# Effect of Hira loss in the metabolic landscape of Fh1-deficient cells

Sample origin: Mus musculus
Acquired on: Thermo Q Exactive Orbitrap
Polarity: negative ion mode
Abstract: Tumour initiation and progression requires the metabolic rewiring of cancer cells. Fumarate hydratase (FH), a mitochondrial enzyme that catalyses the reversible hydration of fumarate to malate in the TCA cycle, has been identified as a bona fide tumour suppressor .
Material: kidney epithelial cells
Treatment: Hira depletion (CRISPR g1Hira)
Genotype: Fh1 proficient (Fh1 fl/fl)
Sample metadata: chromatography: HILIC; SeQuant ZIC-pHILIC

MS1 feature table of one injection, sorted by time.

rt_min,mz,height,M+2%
1.43,803.565,1.1e5,-
1.43,283.156,1.1e5,-
1.43,795.553,1.1e5,-
1.43,97.041,1.1e5,-
1.43,90.954,9.7e4,-
1.43,494.254,9.2e4,-
1.45,429.081,1.2e6,-
1.45,431.221,9.1e5,36
1.45,343.171,8.1e5,-
1.45,253.145,7.4e5,-
1.45,763.562,5.1e5,-
1.45,761.547,4.6e5,-
1.45,478.295,3.5e5,-
1.45,211.134,3.4e5,-
1.45,776.546,3.0e5,-
1.45,411.240,2.9e5,-
1.45,828.577,2.7e5,-
1.45,619.290,2.6e5,-
1.45,135.067,2.5e5,-
1.45,209.095,2.4e5,-
1.45,372.160,2.0e5,-
1.45,261.135,1.9e5,-
1.45,374.140,1.9e5,-
1.45,735.531,1.6e5,-
1.45,571.290,1.4e5,-
1.45,461.161,1.4e5,-
1.45,209.155,1.3e5,-
1.45,229.145,1.2e5,-
1.45,569.275,1.2e5,-
1.45,227.129,1.2e5,-
1.45,502.296,1.1e5,-
1.45,213.150,1.0e5,-
1.45,595.290,9.7e4,-
1.45,499.220,9.6e4,-
1.45,359.166,9.3e4,-
1.45,215.129,9.1e4,-
1.45,299.027,8.9e4,-
1.47,315.291,5.9e5,-
1.47,480.311,3.4e5,-
1.47,498.291,3.2e5,-
1.47,224.057,2.7e5,-
1.47,464.316,2.6e5,-
1.47,500.280,2.5e5,-
1.47,300.088,2.1e5,-
1.47,474.236,1.7e5,-
1.47,181.054,1.6e5,-
1.47,215.039,1.5e5,-
1.47,223.029,1.4e5,-
1.47,462.300,1.4e5,-
1.47,435.253,1.3e5,-
1.47,526.296,1.2e5,-
1.47,203.129,1.0e5,-
1.48,584.359,8.3e5,-
1.48,436.284,3.6e5,-
1.48,806.591,2.0e5,-
1.48,307.113,1.4e5,-
1.48,477.169,1.2e5,-
1.50,582.343,7.8e5,-
1.50,328.156,3.2e5,-
1.50,202.091,1.6e5,-
1.50,848.597,1.5e5,-
1.50,375.159,1.5e5,-
1.50,475.171,1.3e5,-
1.50,450.264,1.3e5,-
1.50,329.161,1.2e5,-
1.50,178.844,1.1e5,-
1.50,201.114,9.1e4,-
1.52,205.160,1.0e6,-
1.52,381.204,9.3e5,-
1.52,402.178,3.1e5,-
1.52,554.311,2.7e5,-
1.52,342.135,2.6e5,-
1.52,307.167,2.3e5,-
1.52,151.113,2.2e5,-
1.52,409.237,2.2e5,-
1.52,195.103,2.1e5,-
1.52,452.280,1.9e5,-
1.52,277.156,1.9e5,-
1.52,542.348,1.7e5,-
1.52,438.300,1.6e5,-
1.52,262.145,1.5e5,-
1.52,261.114,1.4e5,-
1.52,257.140,1.4e5,-
1.52,540.332,1.2e5,-
1.52,247.138,1.1e5,-
1.52,314.141,1.0e5,-
1.52,219.165,9.2e4,-
1.52,568.363,9.1e4,-
1.52,153.092,9.1e4,-
1.54,285.127,6.4e5,-
1.54,221.119,4.3e5,-
1.54,409.109,3.5e5,-
1.54,351.034,3.2e5,-
1.54,448.308,3.1e5,-
1.54,167.039,2.8e5,-
1.54,386.183,2.7e5,-
1.54,248.990,2.3e5,-
1.54,201.023,2.3e5,-
1.54,275.093,1.5e5,-
1.54,167.108,1.3e5,-
